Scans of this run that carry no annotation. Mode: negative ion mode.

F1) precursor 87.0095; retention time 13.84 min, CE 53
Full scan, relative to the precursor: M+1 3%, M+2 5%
<25%:
56.0982
>25%:
87.0095

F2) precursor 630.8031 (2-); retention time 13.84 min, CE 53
<25%:
159.9106,160.7896,759.7319
>25%:
88.0413,90.5493,285.8004,328.8212,630.8040,705.5467,759.4313,954.4409

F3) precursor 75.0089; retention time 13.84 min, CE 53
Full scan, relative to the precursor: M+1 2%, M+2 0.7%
<25%:
50.6511,60.3972,72.9930
>25%:
75.0090

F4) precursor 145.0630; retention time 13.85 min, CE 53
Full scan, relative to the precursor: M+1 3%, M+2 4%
>25%:
54.1061,62.4072,68.7146,79.0435,91.9755,94.5393

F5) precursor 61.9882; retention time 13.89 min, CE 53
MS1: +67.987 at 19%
>25%:
61.9883

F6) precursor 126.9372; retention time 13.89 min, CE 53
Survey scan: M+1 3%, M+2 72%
>25%:
62.4501,82.9465,85.2627,87.3036,91.9740,96.0430,118.1932

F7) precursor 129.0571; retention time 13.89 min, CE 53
>25%:
54.5761,62.4338,84.9435,91.9720

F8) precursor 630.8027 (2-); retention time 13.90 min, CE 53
>25%:
95.8568,96.0101,100.7614,109.7845,112.6818,147.5274,162.3748,630.8057

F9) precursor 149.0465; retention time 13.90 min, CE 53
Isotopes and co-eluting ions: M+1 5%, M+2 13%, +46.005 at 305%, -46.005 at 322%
>25%:
53.0851,58.7780,61.9020,77.7169,89.0250,120.5920,121.5663,149.0472

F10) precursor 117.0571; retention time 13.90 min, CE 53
>25%:
55.1760,59.2004,69.8114,75.6039,99.9273,104.8983

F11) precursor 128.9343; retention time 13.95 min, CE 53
>25%:
50.5370,62.2051,63.6206,65.8477,69.3647,74.0043,81.6995,116.0711,121.5442

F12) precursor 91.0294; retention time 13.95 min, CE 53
>25%:
50.1613,52.9777,75.7571,91.0295

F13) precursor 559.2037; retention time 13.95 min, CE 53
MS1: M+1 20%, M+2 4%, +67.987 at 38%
<25%:
91.0915,91.9717,183.7857,198.0741,212.7738,245.1505,275.0003
>25%:
78.9594,91.9764

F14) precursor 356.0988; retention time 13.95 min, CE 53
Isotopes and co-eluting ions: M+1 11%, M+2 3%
<25%:
119.0520
>25%:
59.0138,71.0137,93.0355,129.0195,166.9869,180.0690,257.7824,309.0088,356.0979

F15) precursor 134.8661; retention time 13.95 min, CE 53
<25%:
59.0136,89.0250
>25%:
72.9933,75.0088,134.8669

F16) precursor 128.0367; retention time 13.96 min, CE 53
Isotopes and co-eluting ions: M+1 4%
>25%:
54.9868,58.9477,62.9593,91.9755,114.9906,120.9407,128.0364

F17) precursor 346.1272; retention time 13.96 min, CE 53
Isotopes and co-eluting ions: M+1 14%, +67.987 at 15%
<25%:
57.7767,78.9594,85.6925,99.4986,179.8681
>25%:
89.0250

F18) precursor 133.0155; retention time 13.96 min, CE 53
>25%:
71.0136,111.0270,115.0047

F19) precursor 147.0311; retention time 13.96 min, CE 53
>25%:
87.0094,87.9259,92.0914,102.9501

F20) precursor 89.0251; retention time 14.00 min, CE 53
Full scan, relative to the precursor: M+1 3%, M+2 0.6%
<25%:
71.0139,87.0095
>25%:
89.0251

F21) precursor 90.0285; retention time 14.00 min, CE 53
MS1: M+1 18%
<25%:
61.3267,75.9661,87.0839
>25%:
90.0285

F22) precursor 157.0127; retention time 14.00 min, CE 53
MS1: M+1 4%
<25%:
103.0871,134.8318,152.0901
>25%:
89.0253

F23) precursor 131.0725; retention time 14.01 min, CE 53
>25%:
51.1694,58.3453,59.3215,63.6465,68.9780,72.7843,85.0664,107.9106

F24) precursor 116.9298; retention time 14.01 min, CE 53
<25%:
61.0534
>25%:
73.0297,99.9270,116.9300

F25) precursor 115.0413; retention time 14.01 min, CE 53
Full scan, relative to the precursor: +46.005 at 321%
>25%:
51.7816,54.2168,67.2722

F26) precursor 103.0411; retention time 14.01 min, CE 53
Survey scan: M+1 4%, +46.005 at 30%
>25%:
51.0787,64.2643,88.9714

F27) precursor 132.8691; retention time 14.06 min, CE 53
<25%:
51.4057,75.1633
>25%:
132.8690

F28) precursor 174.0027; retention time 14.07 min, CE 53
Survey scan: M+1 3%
<25%:
59.0315,76.1110,96.9991,147.0332
>25%:
61.9883

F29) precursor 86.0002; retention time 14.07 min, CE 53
>25%:
50.0282,56.0875,79.1056,86.0001

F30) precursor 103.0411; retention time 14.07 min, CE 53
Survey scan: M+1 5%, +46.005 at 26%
>25%:
74.0251,78.9808,79.9171,95.1235

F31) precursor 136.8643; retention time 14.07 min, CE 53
<25%:
54.4150,58.7211,102.2390
>25%:
93.0354,136.8644

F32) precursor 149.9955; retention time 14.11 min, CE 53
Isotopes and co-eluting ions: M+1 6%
>25%:
54.0717,68.0199,133.9072,149.9958

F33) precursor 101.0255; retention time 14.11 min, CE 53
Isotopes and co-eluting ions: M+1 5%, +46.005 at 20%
>25%:
55.7310,56.4894,59.0137

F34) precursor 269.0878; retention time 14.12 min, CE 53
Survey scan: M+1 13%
>25%:
71.9542,83.8789,84.9027,89.0251,266.7560

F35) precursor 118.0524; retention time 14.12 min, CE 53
>25%:
50.6556,52.7755,54.4323,72.0093,74.0248,111.3000

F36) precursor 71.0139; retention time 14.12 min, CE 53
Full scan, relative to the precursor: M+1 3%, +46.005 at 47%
>25%:
71.0140

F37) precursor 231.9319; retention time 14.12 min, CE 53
>25%:
52.5729,58.1364,67.2167,91.9775,107.3883,129.0469,181.2874,212.8663

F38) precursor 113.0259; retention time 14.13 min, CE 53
<25%:
63.7743,66.9343,91.2980,96.1179,99.2857,101.4266
>25%:
68.9958

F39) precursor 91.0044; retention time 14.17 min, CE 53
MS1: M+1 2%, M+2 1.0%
>25%:
58.0886,87.0791

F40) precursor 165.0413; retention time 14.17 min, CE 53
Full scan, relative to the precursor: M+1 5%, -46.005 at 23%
<25%:
55.9879,59.0137,129.8819
>25%:
75.0090,165.0413

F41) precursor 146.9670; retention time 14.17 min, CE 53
<25%:
58.9587,87.9259,89.0255,91.9720,94.0524
>25%:
61.9882

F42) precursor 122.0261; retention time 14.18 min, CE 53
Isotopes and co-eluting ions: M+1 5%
>25%:
61.9882,93.8574,94.0307,122.0262

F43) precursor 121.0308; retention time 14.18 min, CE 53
<25%:
52.3755,56.6146,57.0242,59.8522,63.5234,73.2221,78.5132,91.4925,99.4463
>25%:
121.0308

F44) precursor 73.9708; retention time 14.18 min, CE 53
>25%:
51.8303,54.3272,55.4603,62.4709,68.6682,69.9631

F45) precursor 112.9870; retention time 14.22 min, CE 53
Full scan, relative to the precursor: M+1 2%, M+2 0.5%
<25%:
91.3210,94.3527,100.0713,107.6866
>25%:
68.9958

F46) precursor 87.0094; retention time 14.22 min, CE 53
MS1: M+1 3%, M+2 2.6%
<25%:
52.4593,56.3315,57.4636,65.8507,79.1693
>25%:
87.0094

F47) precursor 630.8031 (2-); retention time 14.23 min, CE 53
>25%:
96.2921,100.6979,124.5801,139.1577,630.8045

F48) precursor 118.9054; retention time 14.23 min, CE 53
>25%:
50.8417,53.7098,70.2990,73.0295,85.2490,91.9768,107.4297

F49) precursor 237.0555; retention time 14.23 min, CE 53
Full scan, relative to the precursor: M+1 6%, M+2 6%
>25%:
63.9623,91.9755,127.0522,145.0630

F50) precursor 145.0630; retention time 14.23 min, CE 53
>25%:
72.9506,76.0185,76.0680,91.9742

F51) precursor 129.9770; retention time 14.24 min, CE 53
>25%:
61.9882,69.0731,70.3679

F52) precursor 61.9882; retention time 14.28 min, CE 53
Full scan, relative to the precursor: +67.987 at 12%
>25%:
61.9883

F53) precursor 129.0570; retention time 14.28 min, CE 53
>25%:
53.1875,62.8495,84.9438,87.0157

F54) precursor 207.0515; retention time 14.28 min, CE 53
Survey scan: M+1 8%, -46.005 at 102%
>25%:
91.0015,167.1830,178.1118,193.1021

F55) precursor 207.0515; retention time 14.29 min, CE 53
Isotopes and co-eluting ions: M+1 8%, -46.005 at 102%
>25%:
91.9727,91.9780,156.8707,193.7843

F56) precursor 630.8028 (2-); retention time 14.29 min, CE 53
>25%:
105.0106,127.3165,172.3489,306.5544,313.6833,336.2105,340.7213,351.8916,358.2701,612.2302,1189.5972

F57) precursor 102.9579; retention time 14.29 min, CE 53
>25%:
57.0345,59.0137,73.0296

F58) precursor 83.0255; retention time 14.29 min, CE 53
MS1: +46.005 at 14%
>25%:
60.0781,67.0443,72.9809,83.0257

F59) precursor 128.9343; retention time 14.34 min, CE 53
>25%:
54.4623,55.8000,61.9745,84.9437,103.6038

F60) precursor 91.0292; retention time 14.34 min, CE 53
<25%:
67.1152
>25%:
75.4187,91.0295

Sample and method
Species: Rattus norvegicus
MS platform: Thermo Q Exactive Orbitrap
Material: serum
Dose: 15 mg/kg/day
Health: control (group housed)
Time: 3 weeks treatment
Treatment: fluoxetine
Sample: group: Control
Project: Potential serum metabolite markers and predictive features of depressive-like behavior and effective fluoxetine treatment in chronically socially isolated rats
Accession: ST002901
